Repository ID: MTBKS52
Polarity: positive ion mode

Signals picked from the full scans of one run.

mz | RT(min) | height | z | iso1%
494.145 | 5.75 | 1.2e1 | - | -
139.984 | 5.76 | 1.0e1 | - | -
128.954 | 5.78 | 3.4e1 | - | -
112.961 | 5.78 | 1.2e1 | - | -
115.968 | 5.81 | 1.3e1 | - | -
102.094 | 5.83 | 2.1e1 | - | -
211.033 | 5.85 | 1.4e1 | - | -
114.974 | 5.85 | 9.1e0 | - | -
111.018 | 5.86 | 4.2e1 | - | -
269.075 | 5.86 | 2.7e1 | - | -
625.184 | 5.87 | 1.1e1 | - | -
139.042 | 5.89 | 4.0e1 | - | -
508.167 | 5.89 | 2.4e1 | - | -
775.212 | 5.89 | 1.8e1 | - | -
143.960 | 5.89 | 8.6e0 | - | -
237.962 | 5.89 | 3.7e1 | - | -
171.150 | 5.89 | 1.5e1 | - | -
493.114 | 5.91 | 1.9e1 | - | -
343.226 | 5.91 | 1.1e1 | - | -
112.016 | 5.92 | 1.6e1 | - | -
185.984 | 5.94 | 1.0e1 | - | -
689.208 | 5.95 | 3.7e1 | - | -
367.113 | 5.95 | 1.3e1 | - | -
128.956 | 5.96 | 3.7e1 | - | -
139.989 | 5.96 | 9.1e0 | - | -
112.966 | 5.97 | 1.4e1 | - | -
111.520 | 5.98 | 8.1e0 | - | -
211.136 | 5.99 | 5.0e1 | - | -
112.020 | 5.99 | 2.5e1 | - | -
169.978 | 6.00 | 1.0e1 | - | -
145.929 | 6.00 | 7.4e0 | - | -
631.169 | 6.03 | 4.0e1 | - | -
776.199 | 6.04 | 3.4e1 | - | -
155.000 | 6.04 | 3.2e1 | - | -
110.024 | 6.04 | 1.5e1 | - | -
139.967 | 6.04 | 1.0e1 | - | -
353.095 | 6.06 | 1.8e1 | - | -
661.217 | 6.06 | 1.4e1 | - | -
158.000 | 6.06 | 8.6e0 | - | -
641.172 | 6.06 | 7.1e0 | - | -
761.180 | 6.07 | 1.8e1 | - | -
100.511 | 6.08 | 1.2e1 | - | -
1136.778 | 6.08 | 7.1e0 | - | -
111.983 | 6.10 | 2.4e1 | - | -
169.983 | 6.10 | 1.4e1 | - | -
493.144 | 6.10 | 1.1e1 | - | -
629.138 | 6.11 | 5.6e1 | 1 | 40
671.198 | 6.11 | 2.9e1 | - | -
182.984 | 6.11 | 2.2e1 | - | -
142.973 | 6.11 | 1.1e1 | - | -
761.199 | 6.11 | 1.6e1 | - | -
185.991 | 6.11 | 1.4e1 | - | -
865.269 | 6.12 | 1.7e1 | - | -
159.971 | 6.14 | 9.1e0 | - | -
111.989 | 6.16 | 1.0e1 | - | -
102.094 | 6.16 | 2.2e1 | - | -
169.979 | 6.17 | 9.8e0 | - | -
130.968 | 6.18 | 3.2e1 | - | -
477.145 | 6.20 | 1.4e1 | - | -
114.972 | 6.20 | 1.2e1 | - | -
112.018 | 6.21 | 2.6e1 | - | -
659.194 | 6.22 | 3.0e1 | - | -
112.965 | 6.22 | 1.3e1 | - | -
660.188 | 6.22 | 1.1e1 | - | -
823.347 | 6.22 | 5.0e1 | - | -
115.077 | 6.22 | 2.7e1 | - | -
110.021 | 6.23 | 1.6e1 | - | -
316.162 | 6.24 | 3.2e1 | - | -
102.093 | 6.24 | 2.0e1 | - | -
182.984 | 6.26 | 2.2e1 | - | -
143.964 | 6.26 | 1.3e1 | - | -
111.520 | 6.26 | 1.1e1 | - | -
319.230 | 6.27 | 9.7e0 | - | -
139.966 | 6.27 | 9.1e0 | - | -
111.981 | 6.28 | 1.3e1 | - | -
493.148 | 6.28 | 8.1e0 | - | -
115.968 | 6.29 | 1.5e1 | - | -
288.069 | 6.29 | 1.5e1 | - | -
161.134 | 6.29 | 8.0e0 | - | -
179.146 | 6.30 | 1.8e1 | - | -
431.114 | 6.30 | 1.3e1 | - | -
159.965 | 6.33 | 1.0e1 | - | -
669.179 | 6.34 | 2.1e1 | - | -
475.135 | 6.34 | 1.5e1 | - | -
478.153 | 6.35 | 4.8e1 | - | -
154.997 | 6.35 | 2.9e1 | - | -
149.952 | 6.36 | 7.2e0 | - | -
186.962 | 6.38 | 3.2e1 | - | -
128.954 | 6.38 | 4.3e1 | - | -
195.145 | 6.41 | 1.9e1 | - | -
149.134 | 6.44 | 1.2e1 | - | -
284.076 | 6.44 | 1.2e1 | - | -
730.198 | 6.44 | 2.1e1 | - | -
419.100 | 6.45 | 3.8e1 | - | -
100.510 | 6.46 | 1.4e1 | - | -
166.089 | 6.46 | 1.3e1 | - | -
201.013 | 6.49 | 2.2e1 | - | -
155.001 | 6.50 | 3.3e1 | - | -
186.960 | 6.52 | 3.1e1 | - | -
130.009 | 6.52 | 1.0e1 | - | -
111.985 | 6.55 | 1.9e1 | - | -
114.977 | 6.55 | 1.2e1 | - | -
128.956 | 6.56 | 4.4e1 | - | -
112.020 | 6.57 | 2.3e1 | - | -
102.094 | 6.58 | 2.5e1 | - | -
729.357 | 6.60 | 1.1e1 | - | -
549.313 | 6.60 | 2.2e1 | - | -
117.955 | 6.60 | 8.7e0 | - | -
110.021 | 6.61 | 1.9e1 | - | -
182.987 | 6.62 | 2.2e1 | - | -
128.954 | 6.63 | 4.8e1 | - | -
130.970 | 6.63 | 4.2e1 | - | -
142.965 | 6.63 | 1.3e1 | - | -
112.962 | 6.66 | 1.1e1 | - | -
764.406 | 6.66 | 7.8e0 | - | -
186.959 | 6.68 | 3.2e1 | - | -
155.005 | 6.72 | 2.7e1 | - | -
112.019 | 6.73 | 2.8e1 | - | -
110.021 | 6.77 | 2.3e1 | - | -
112.967 | 6.77 | 1.1e1 | - | -
171.997 | 6.77 | 1.0e1 | - | -
158.010 | 6.79 | 1.2e1 | - | -
100.015 | 6.79 | 8.1e0 | - | -
201.013 | 6.80 | 2.0e1 | - | -
115.966 | 6.80 | 1.6e1 | - | -
111.523 | 6.81 | 8.3e0 | - | -
159.974 | 6.82 | 8.6e0 | - | -
143.961 | 6.83 | 1.1e1 | - | -
102.096 | 6.84 | 1.7e1 | - | -
185.993 | 6.84 | 9.1e0 | - | -
115.968 | 6.88 | 1.6e1 | - | -
117.939 | 6.91 | 9.9e0 | - | -
112.958 | 6.93 | 1.2e1 | - | -
410.215 | 6.93 | 1.0e1 | - | -
285.173 | 6.93 | 5.2e1 | - | -
100.512 | 6.93 | 1.3e1 | - | -
111.524 | 6.93 | 7.2e0 | - | -
114.970 | 6.94 | 9.1e0 | - | -
128.956 | 6.95 | 4.5e1 | - | -
599.299 | 6.97 | 2.1e1 | - | -
143.969 | 6.97 | 1.0e1 | - | -
356.095 | 6.98 | 1.0e1 | - | -
182.985 | 6.99 | 2.7e1 | - | -
155.002 | 7.00 | 2.6e1 | - | -
185.986 | 7.00 | 1.2e1 | - | -
158.003 | 7.01 | 1.8e1 | - | -
714.070 | 7.04 | 3.2e1 | - | -
140.999 | 7.04 | 1.0e1 | - | -
557.169 | 7.06 | 1.3e1 | - | -
130.970 | 7.08 | 4.4e1 | - | -
112.017 | 7.08 | 2.8e1 | - | -
201.011 | 7.08 | 1.9e1 | - | -
155.002 | 7.09 | 2.7e1 | - | -
100.509 | 7.09 | 1.5e1 | - | -
111.986 | 7.09 | 1.9e1 | - | -
169.979 | 7.11 | 1.7e1 | - | -
374.292 | 7.12 | 5.1e1 | - | -
235.173 | 7.12 | 5.1e1 | - | -
708.378 | 7.12 | 4.2e1 | - | -
311.225 | 7.12 | 3.8e1 | - | -
135.121 | 7.12 | 3.7e1 | - | -
585.427 | 7.12 | 3.5e1 | - | -
506.360 | 7.12 | 3.1e1 | - | -
133.103 | 7.12 | 2.8e1 | - | -
622.433 | 7.12 | 2.7e1 | - | -
721.348 | 7.12 | 1.1e1 | - | -
716.376 | 7.13 | 3.9e1 | - | -
307.091 | 7.13 | 3.9e1 | - | -
695.404 | 7.13 | 2.6e1 | - | -
1091.504 | 7.13 | 2.5e1 | - | -
604.419 | 7.13 | 1.8e1 | - | -
706.368 | 7.13 | 1.6e1 | - | -
717.368 | 7.14 | 2.1e1 | - | -
382.159 | 7.14 | 1.8e1 | - | -
196.145 | 7.15 | 2.9e1 | - | -
186.960 | 7.16 | 2.3e1 | - | -
498.144 | 7.17 | 2.2e1 | - | -
311.220 | 7.18 | 2.7e1 | - | -
367.183 | 7.19 | 2.6e1 | - | -
171.110 | 7.20 | 1.1e1 | - | -
346.127 | 7.20 | 7.1e0 | - | -
184.986 | 7.20 | 8.1e0 | - | -
115.967 | 7.21 | 1.4e1 | - | -
111.984 | 7.24 | 1.6e1 | - | -
139.991 | 7.25 | 1.4e1 | - | -
659.146 | 7.26 | 1.4e1 | - | -
128.953 | 7.26 | 4.6e1 | - | -
301.078 | 7.26 | 7.1e0 | - | -
303.890 | 7.26 | 7.1e0 | - | -
169.982 | 7.29 | 1.4e1 | - | -
155.001 | 7.30 | 3.0e1 | - | -
159.965 | 7.30 | 9.1e0 | - | -
185.989 | 7.31 | 1.4e1 | - | -
130.969 | 7.34 | 3.9e1 | - | -
186.963 | 7.34 | 3.1e1 | - | -
110.018 | 7.34 | 2.1e1 | - | -
100.511 | 7.34 | 1.8e1 | - | -
114.971 | 7.35 | 8.1e0 | - | -
128.956 | 7.36 | 4.1e1 | - | -
127.038 | 7.37 | 1.6e1 | - | -
